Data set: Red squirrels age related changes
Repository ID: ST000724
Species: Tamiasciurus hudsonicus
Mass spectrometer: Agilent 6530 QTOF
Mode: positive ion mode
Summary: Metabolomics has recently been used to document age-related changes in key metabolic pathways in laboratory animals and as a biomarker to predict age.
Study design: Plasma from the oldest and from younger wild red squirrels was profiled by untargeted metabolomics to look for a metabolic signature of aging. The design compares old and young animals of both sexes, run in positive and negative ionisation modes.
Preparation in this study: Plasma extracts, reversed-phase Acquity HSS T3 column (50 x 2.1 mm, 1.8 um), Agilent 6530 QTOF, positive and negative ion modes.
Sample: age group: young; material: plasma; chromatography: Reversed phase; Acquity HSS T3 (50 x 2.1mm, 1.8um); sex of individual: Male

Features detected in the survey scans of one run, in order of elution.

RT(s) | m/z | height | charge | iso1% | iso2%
203 | 150.053 | 4.2e3 | - | - | -
204 | 216.068 | 5.4e3 | - | - | -
207 | 128.107 | 2.7e3 | - | - | -
210 | 261.102 | 4.7e3 | - | - | -
211 | 142.965 | 3.1e3 | - | - | -
212 | 157.084 | 1.7e4 | 1 | 9 | -
212 | 194.116 | 2.8e3 | - | - | -
213 | 61.008 | 2.6e3 | - | - | -
214 | 146.117 | 6.7e3 | 1 | 14 | -
216 | 311.160 | 1.4e4 | 1 | 19 | -
216 | 217.105 | 1.8e4 | - | - | -
216 | 169.047 | 9.9e3 | - | - | -
217 | 129.055 | 4.4e3 | - | - | -
217 | 237.123 | 6.1e3 | - | - | -
217 | 255.134 | 6.1e3 | 1 | 16 | -
217 | 277.117 | 4.2e3 | - | - | -
217 | 111.044 | 2.8e3 | - | - | -
218 | 667.199 | 4.2e3 | 1 | 45 | -
219 | 179.070 | 2.9e3 | - | - | -
220 | 197.126 | 4.9e3 | - | - | -
220 | 195.122 | 4.8e3 | - | - | -
220 | 399.213 | 7.1e3 | 1 | 31 | 35
220 | 170.061 | 3.5e3 | - | - | -
221 | 196.098 | 1.1e4 | - | - | -
221 | 160.091 | 3.4e3 | - | - | -
221 | 413.179 | 1.2e4 | 1 | 28 | 4
221 | 144.080 | 8.6e3 | - | - | -
221 | 130.066 | 8.2e3 | - | - | -
221 | 147.061 | 7.3e3 | - | - | -
221 | 431.169 | 6.2e3 | 1 | 32 | 63
221 | 161.086 | 6.2e3 | - | - | -
221 | 133.080 | 4.5e3 | - | - | -
221 | 145.078 | 3.6e3 | - | - | -
221 | 131.066 | 3.4e3 | - | - | -
222 | 132.083 | 1.2e4 | - | - | -
222 | 143.071 | 5.3e3 | - | - | -
222 | 243.053 | 4.7e3 | 1 | 19 | 47
222 | 289.050 | 2.9e3 | 1 | 23 | -
222 | 653.219 | 2.6e3 | 1 | 52 | -
224 | 382.181 | 4.0e3 | - | - | -
